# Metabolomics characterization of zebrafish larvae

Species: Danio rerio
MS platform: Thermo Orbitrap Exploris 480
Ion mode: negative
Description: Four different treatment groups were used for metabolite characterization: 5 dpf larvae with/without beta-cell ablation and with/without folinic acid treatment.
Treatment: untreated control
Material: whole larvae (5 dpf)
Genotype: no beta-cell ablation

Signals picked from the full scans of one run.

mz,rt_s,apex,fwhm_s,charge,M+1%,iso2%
694.042,445,1.7e5,5,-,-,-
493.009,446,6.9e5,4,-,-,-
266.055,446,5.7e5,4,-,-,-
247.094,446,5.1e5,3,-,-,-
579.027,446,4.6e5,4,-,-,-
390.900,446,4.5e5,8,-,-,-
137.041,446,4.0e5,5,-,-,-
274.105,446,3.9e5,4,-,-,-
432.043,446,3.4e5,3,-,-,-
287.130,446,3.4e5,3,-,-,-
414.033,446,3.3e5,4,-,-,-
258.039,446,3.1e5,3,-,-,-
294.928,446,2.7e5,7,-,-,-
377.069,446,2.7e5,3,-,-,-
314.893,446,2.7e5,5,-,-,-
338.989,446,2.4e5,7,-,-,-
97.974,446,2.1e5,7,-,-,-
769.114,446,2.0e5,3,-,-,-
475.168,446,2.0e5,3,-,-,-
492.006,446,1.8e5,2,-,-,-
375.116,446,1.7e5,4,-,-,-
301.033,446,1.5e5,7,-,-,-
540.054,446,6.1e5,5,-,-,-
96.966,446,6.1e5,9,-,-,-
246.073,446,5.4e5,4,-,-,-
334.112,446,5.3e5,3,-,-,-
184.002,446,5.2e5,3,-,-,-
186.965,446,4.9e5,5,-,-,-
770.117,446,3.9e5,4,-,-,-
216.928,446,3.9e5,5,-,-,-
787.125,446,3.5e5,3,-,-,-
723.910,446,3.3e5,3,-,-,-
442.017,446,3.1e5,6,-,-,-
314.905,446,3.0e5,9,-,-,-
344.005,446,2.9e5,4,-,-,-
413.044,446,2.7e5,3,-,-,-
96.975,446,2.7e5,3,-,-,-
321.087,446,1.8e5,3,-,-,-
320.110,446,1.5e5,5,-,-,-
480.091,446,1.4e5,5,-,-,-
514.080,446,1.2e5,3,-,-,-
224.965,446,1.0e5,5,-,-,-
175.025,446,8.5e4,10,-,-,-
560.089,447,5.8e5,5,-,-,-
689.149,447,5.1e5,3,-,-,-
603.965,447,5.0e5,4,-,-,-
276.937,447,3.1e5,5,-,-,-
520.004,447,3.0e5,5,-,-,-
318.143,447,2.9e5,4,-,-,-
382.114,447,1.7e5,7,-,-,-
254.959,447,1.7e5,5,-,-,-
278.489,447,1.7e5,4,-,-,-
454.976,447,1.6e5,3,-,-,-
205.989,447,1.6e5,3,-,-,-
305.974,447,1.6e5,3,-,-,-
267.962,447,1.1e5,3,-,-,-
286.979,447,9.6e4,6,-,-,-
161.022,447,9.6e4,9,-,-,-
114.020,447,8.6e4,5,-,-,-
296.882,447,8.1e4,3,-,-,-
625.934,448,7.2e5,4,-,-,-
108.013,448,5.1e5,5,-,-,-
227.104,448,4.9e5,5,-,-,-
198.983,448,4.4e5,7,-,-,-
238.981,448,3.7e5,5,-,-,-
240.107,448,1.9e5,4,-,-,-
178.960,448,1.5e5,5,-,-,-
178.973,448,1.5e5,10,-,-,-
144.049,448,1.3e5,6,-,-,-
627.934,448,1.3e5,3,-,-,-
296.056,448,1.2e5,5,-,-,-
301.953,448,1.1e5,5,-,-,-
260.000,448,1.1e5,7,-,-,-
157.087,448,1.0e5,24,-,-,-
80.002,448,1.0e5,7,-,-,-
219.016,448,8.0e4,5,-,-,-
418.583,448,7.8e4,13,-,-,-
292.487,448,5.4e5,4,-,-,-
92.048,448,4.8e5,3,-,-,-
516.973,448,4.3e5,5,2,47,-
260.089,448,4.2e5,5,-,-,-
219.023,448,3.6e5,5,-,-,-
319.973,448,3.2e5,5,-,-,-
219.062,448,1.8e5,4,-,-,-
171.030,448,1.6e5,6,-,-,-
117.046,448,1.6e5,91,-,-,-
393.490,448,1.6e5,4,-,-,-
134.018,448,1.5e5,18,-,-,-
302.452,448,1.4e5,5,-,-,-
294.485,448,1.2e5,5,-,-,-
280.451,448,8.4e4,6,-,-,-
301.474,448,8.2e4,6,-,-,-
314.881,448,7.4e4,5,-,-,-
171.103,448,6.6e4,39,-,-,-
298.045,448,6.4e4,3,-,-,-
293.486,449,7.2e5,6,2,29,-
587.979,449,7.1e5,5,-,-,-
445.053,449,6.3e5,4,-,-,-
202.120,449,3.2e5,9,-,-,-
191.067,449,2.9e5,3,-,-,-
264.039,449,2.5e5,5,-,-,-
264.474,449,2.5e5,5,-,-,-
358.066,449,2.4e5,5,-,-,-
270.985,449,2.2e5,5,-,-,-
445.098,449,2.1e5,6,-,-,-
166.995,449,1.9e5,13,-,-,-
175.946,449,1.6e5,9,-,-,-
187.010,449,1.6e5,9,-,-,-
272.089,449,1.5e5,7,-,-,-
262.032,449,1.4e5,3,-,-,-
272.110,449,1.4e5,6,-,-,-
411.109,449,1.2e5,4,-,-,-
234.914,449,1.2e5,5,-,-,-
283.264,449,1.1e5,103,-,-,-
357.104,449,9.9e4,4,-,-,-
690.270,449,9.6e4,3,-,-,-
154.975,449,9.0e4,5,-,-,-
205.061,449,7.9e4,7,-,-,-
483.183,449,6.8e4,5,-,-,-
201.026,450,6.5e5,9,-,-,-
312.579,450,4.5e5,4,-,-,-
135.030,450,3.6e5,8,-,-,-
209.030,450,3.6e5,9,-,-,-
300.950,450,3.3e5,4,2,23,-
709.122,450,2.8e5,4,-,-,-
569.551,450,2.4e5,3,2,81,-
172.958,450,2.3e5,3,-,-,-
196.994,450,2.1e5,4,-,-,-
735.171,450,2.0e5,3,-,-,-
344.631,450,1.8e5,3,-,-,-
169.995,450,1.8e5,9,-,-,-
255.039,450,1.5e5,6,-,-,-
306.462,450,1.3e5,3,-,-,-
163.025,450,1.3e5,20,-,-,-
129.019,450,1.2e5,19,-,-,-
415.669,450,1.2e5,4,-,-,-
329.078,450,1.1e5,3,-,-,-
651.210,450,1.0e5,3,-,-,-
144.067,450,1.0e5,3,-,-,-
304.061,450,1.0e5,6,-,-,-
103.004,450,9.5e4,18,-,-,-
248.023,450,8.9e4,5,-,-,-
91.004,450,7.3e4,15,-,-,-
262.093,450,7.3e4,5,-,-,-
312.083,450,7.3e5,4,-,-,-
273.465,450,6.2e5,5,2,20,-
635.187,450,5.3e5,4,-,-,-
623.166,450,4.4e5,3,-,-,-
212.085,450,4.2e5,4,-,-,-
217.003,450,4.2e5,13,-,-,-
269.089,450,3.6e5,5,-,-,-
333.059,450,3.3e5,3,-,-,-
251.962,450,3.0e5,3,-,-,-
316.588,450,2.3e5,4,-,-,-
346.054,450,2.2e5,5,-,-,-
310.578,450,2.0e5,5,-,-,-
121.033,450,1.9e5,18,-,-,-
281.972,450,1.8e5,5,-,-,-
582.575,450,1.7e5,4,-,-,-
316.053,450,1.7e5,3,-,-,-
310.003,450,1.7e5,3,-,-,-
492.983,450,1.7e5,3,-,-,-
634.185,450,1.5e5,4,-,-,-
564.951,450,1.4e5,3,-,-,-
70.800,450,1.3e5,3,-,-,-
252.924,450,1.2e5,6,-,-,-
223.046,450,1.1e5,6,-,-,-
722.147,450,1.0e5,3,-,-,-
283.105,450,9.5e4,7,-,-,-
342.071,450,8.6e4,6,-,-,-
240.977,451,2.3e5,7,-,-,-
886.210,451,2.3e5,3,-,-,-
278.976,451,2.1e5,5,-,-,-
333.029,451,2.1e5,4,-,-,-
450.162,451,1.5e5,5,-,-,-
103.015,451,1.4e5,58,-,-,-
196.073,451,1.0e5,10,-,-,-
184.028,451,8.3e4,5,-,-,-
339.541,451,8.0e4,3,-,-,-
374.132,451,7.9e4,4,-,-,-
480.135,451,7.8e4,3,-,-,-
159.077,452,3.2e5,6,-,-,-
350.107,452,2.6e5,4,-,-,-
347.121,452,1.7e5,6,-,-,-
91.044,452,1.7e5,5,-,-,-
272.973,452,1.2e5,5,-,-,-
166.095,452,1.1e5,4,-,-,-
99.009,452,1.1e5,14,-,-,-
329.010,452,1.0e5,4,-,-,-
261.109,452,1.0e5,3,-,-,-
274.463,452,1.0e5,3,-,-,-
886.291,452,9.0e4,5,-,-,-
358.084,452,7.9e4,4,-,-,-
244.076,452,7.6e4,6,-,-,-
116.035,452,7.3e4,4,-,-,-
189.052,452,7.1e5,3,-,-,-
166.088,452,5.2e5,4,-,-,-
321.060,452,3.8e5,12,-,-,-
271.070,452,3.2e5,6,-,-,-
203.104,452,2.9e5,4,-,-,-
265.068,452,2.5e5,3,-,-,-
261.132,452,2.2e5,3,-,-,-
104.043,452,1.8e5,21,-,-,-
457.086,452,1.4e5,3,-,-,-
246.489,452,1.3e5,6,-,-,-
257.474,452,1.1e5,5,-,-,-
301.108,452,9.7e4,4,-,-,-
317.110,452,9.1e4,7,-,-,-
96.976,452,8.9e4,5,-,-,-
185.093,452,7.3e4,17,-,-,-
288.051,452,7.2e4,4,-,-,-
202.026,452,6.8e4,7,-,-,-
240.485,452,6.7e4,5,-,-,-
111.009,453,5.6e5,9,-,-,-
220.119,453,3.0e5,4,-,-,-
258.075,453,2.8e5,5,-,-,-
886.057,453,2.4e5,3,-,-,-
365.135,453,2.2e5,5,1,24,-
886.133,453,1.9e5,2,-,-,-
291.168,453,1.8e5,3,-,-,-
206.103,453,1.6e5,4,-,-,-
250.021,453,1.3e5,5,-,-,-
146.082,453,1.3e5,3,-,-,-
359.109,453,1.2e5,4,-,-,-
165.085,453,1.1e5,3,-,-,-
272.074,453,1.0e5,4,-,-,-
337.083,453,8.7e4,3,-,-,-
356.099,453,8.7e4,3,-,-,-
212.065,453,8.3e4,5,-,-,-
158.057,453,7.1e4,3,-,-,-
481.977,454,6.4e5,5,1,8,-
402.011,454,1.9e5,6,-,-,-
281.480,454,1.7e5,5,-,-,-
494.001,454,1.3e5,6,-,-,-
98.974,454,1.2e5,10,-,-,-
385.102,454,1.2e5,4,-,-,-
885.903,454,1.0e5,5,-,-,-
307.981,454,9.1e4,7,-,-,-
154.027,454,7.7e4,7,-,-,-
448.169,454,7.2e4,3,-,-,-
287.492,454,8.7e4,4,-,-,-
116.047,454,8.3e4,5,-,-,-
318.965,454,7.4e4,7,-,-,-
74.025,455,7.3e5,2,-,-,-
341.076,455,4.4e5,5,-,-,-
334.436,455,9.9e4,6,-,-,-
278.983,455,8.5e4,4,-,-,-
486.221,456,1.9e5,5,1,19,-
301.484,456,1.5e5,5,-,-,-
149.072,456,1.2e5,5,-,-,-
457.036,456,8.9e4,6,-,-,-
271.473,456,2.1e5,5,2,22,-
217.989,456,2.0e5,5,-,-,-
537.002,456,2.0e5,6,-,-,-
281.031,456,1.3e5,3,-,-,-
320.461,456,1.1e5,5,-,-,-
226.128,456,1.0e5,5,-,-,-
308.991,456,1.0e5,5,-,-,-
384.118,456,9.6e4,4,-,-,-
195.114,456,9.3e4,4,-,-,-
219.978,456,8.9e4,3,-,-,-
809.808,456,8.1e4,4,-,-,-
513.314,456,7.8e4,4,-,-,-
521.983,457,6.3e5,6,1,12,-
123.061,457,5.3e5,6,-,-,-
216.028,457,4.1e5,5,-,-,-
442.017,457,3.0e5,6,-,-,-
289.116,457,2.3e5,5,-,-,-
810.309,457,1.7e5,5,2,113,-
115.004,457,1.4e5,12,-,-,-
136.024,457,1.3e5,14,-,-,-
205.035,457,9.3e4,9,-,-,-
199.021,457,8.1e4,4,-,-,-
532.159,457,7.3e4,5,-,-,-
137.028,458,6.7e5,13,-,-,-
196.036,458,4.0e5,15,-,-,-
173.009,458,3.5e5,19,-,-,-
77.029,458,3.3e5,5,-,-,-
196.895,458,2.0e5,5,-,-,-
170.013,458,1.6e5,5,-,-,-
216.036,458,8.8e4,5,-,-,-
195.033,458,7.2e4,5,-,-,-
156.028,458,7.0e4,5,-,-,-
171.078,458,6.5e4,16,-,-,-
111.009,458,7.1e5,9,1,6,-
189.088,458,4.7e5,5,1,7,7
375.153,458,4.0e5,4,1,17,-
397.115,458,3.4e5,3,1,15,-
280.088,458,1.4e5,4,-,-,-
303.095,458,1.1e5,8,-,-,-
452.049,458,1.0e5,5,-,-,-
381.042,458,1.0e5,4,-,-,-
300.992,458,9.0e4,4,-,-,-
232.014,458,7.7e4,5,-,-,-
179.092,458,7.5e4,3,-,-,-
894.345,459,4.5e5,5,2,145,-
164.039,459,4.5e5,7,-,-,-
180.095,459,4.0e5,5,-,-,-
181.107,459,2.7e5,5,-,-,-
120.032,459,2.3e5,5,-,-,-
893.844,459,2.2e5,4,-,-,-
452.121,459,2.1e5,4,-,-,-
389.168,459,1.6e5,5,-,-,-
892.841,459,1.2e5,3,2,93,-
294.077,459,1.1e5,5,-,-,-
171.006,459,7.1e4,7,-,-,-
175.072,460,1.7e5,5,-,-,-
129.056,460,8.0e4,30,-,-,-
505.118,460,1.5e5,4,-,-,-
517.140,460,8.7e4,5,-,-,-
518.143,461,4.2e5,5,1,10,11
286.081,461,3.4e5,5,-,-,-
437.102,461,1.6e5,5,-,-,-
250.050,461,1.4e5,6,-,-,-
341.109,461,1.3e5,5,-,-,-
336.510,461,1.1e5,7,2,51,-
257.091,461,1.1e5,5,-,-,-
408.206,461,1.0e5,5,-,-,-
191.011,461,9.9e4,7,-,-,-
301.117,461,8.7e4,5,-,-,-
438.105,462,7.0e5,5,-,-,-
313.113,462,2.8e5,5,-,-,-
125.036,462,2.5e5,5,-,-,-
265.021,462,2.1e5,6,-,-,-
134.062,462,1.5e5,5,-,-,-
329.087,462,8.8e4,4,-,-,-
487.178,462,8.8e4,5,-,-,-
98.025,462,8.1e4,9,-,-,-
128.035,462,7.0e5,5,-,-,-
109.041,462,4.4e5,5,-,-,-
151.069,462,2.8e5,5,-,-,-
373.209,462,1.5e5,5,-,-,-
220.062,462,1.3e5,4,-,-,-
323.078,462,1.3e5,5,-,-,-
298.142,462,1.2e5,4,-,-,-
213.049,462,8.7e4,8,-,-,-
335.139,462,8.4e4,3,-,-,-
84.045,462,6.8e4,6,-,-,-
303.051,462,6.7e4,3,-,-,-
280.036,463,7.2e5,7,1,8,-
146.059,463,3.0e5,5,-,-,-
312.026,463,1.9e5,5,-,-,-
112.986,463,1.7e5,19,-,-,-
182.059,463,9.2e4,7,-,-,-
403.195,463,8.7e4,5,-,-,-
229.060,463,8.6e4,7,-,-,-
426.104,463,8.6e4,4,-,-,-
287.074,463,7.9e4,5,-,-,-
101.072,463,7.6e4,5,-,-,-
378.013,463,6.9e4,7,-,-,-
339.113,463,6.8e4,5,-,-,-
120.032,464,2.4e5,10,-,-,-
255.139,464,1.4e5,5,-,-,-
112.999,464,6.4e4,7,-,-,-
643.089,464,6.9e4,89,-,-,-
75.009,465,9.5e4,68,-,-,-
256.130,466,1.3e5,5,-,-,-
272.086,466,1.1e5,5,-,-,-
277.115,466,8.4e4,3,-,-,-
287.101,467,5.4e5,5,1,10,-
648.268,467,4.6e5,5,1,7,-
202.012,467,3.6e5,6,-,-,-
647.767,467,2.6e5,5,1,14,-
265.056,467,2.4e5,6,-,-,-
272.065,467,1.8e5,5,-,-,-
314.112,467,1.7e5,5,-,-,-
161.057,467,1.6e5,5,-,-,-
678.279,467,1.3e5,5,-,-,-
387.200,467,1.3e5,4,-,-,-
647.265,467,1.0e5,5,-,-,-
72.009,467,1.0e5,5,-,-,-
186.038,467,8.3e4,6,-,-,-
231.060,467,7.6e4,3,-,-,-
383.115,467,7.3e4,7,-,-,-
677.777,467,7.3e4,5,-,-,-
697.257,467,7.2e4,4,-,-,-
416.215,467,7.2e4,5,-,-,-
258.071,467,7.2e4,4,-,-,-
223.994,467,7.2e4,6,-,-,-
229.023,467,3.8e5,7,-,-,-
113.036,467,2.0e5,7,-,-,-
374.075,467,1.5e5,5,-,-,-
108.042,467,1.1e5,5,-,-,-
275.094,467,1.0e5,5,-,-,-
137.054,468,2.3e5,7,-,-,-
114.020,468,9.2e4,11,-,-,-
342.120,469,2.5e5,5,1,19,-
222.062,469,3.6e5,5,1,9,-
239.077,469,2.5e5,5,1,8,-
384.098,469,2.1e5,8,-,-,-
277.033,469,7.4e4,5,-,-,-
784.325,469,6.8e4,7,2,127,-
188.068,470,1.3e5,5,-,-,-
761.813,471,2.7e5,7,2,136,-
754.806,471,1.7e5,6,1,22,-
730.800,472,3.4e5,6,-,-,-
761.312,472,1.2e5,6,-,-,-
729.796,472,1.0e5,6,-,-,-
780.290,472,9.1e4,5,-,-,-
81.368,472,6.9e4,5,-,-,-
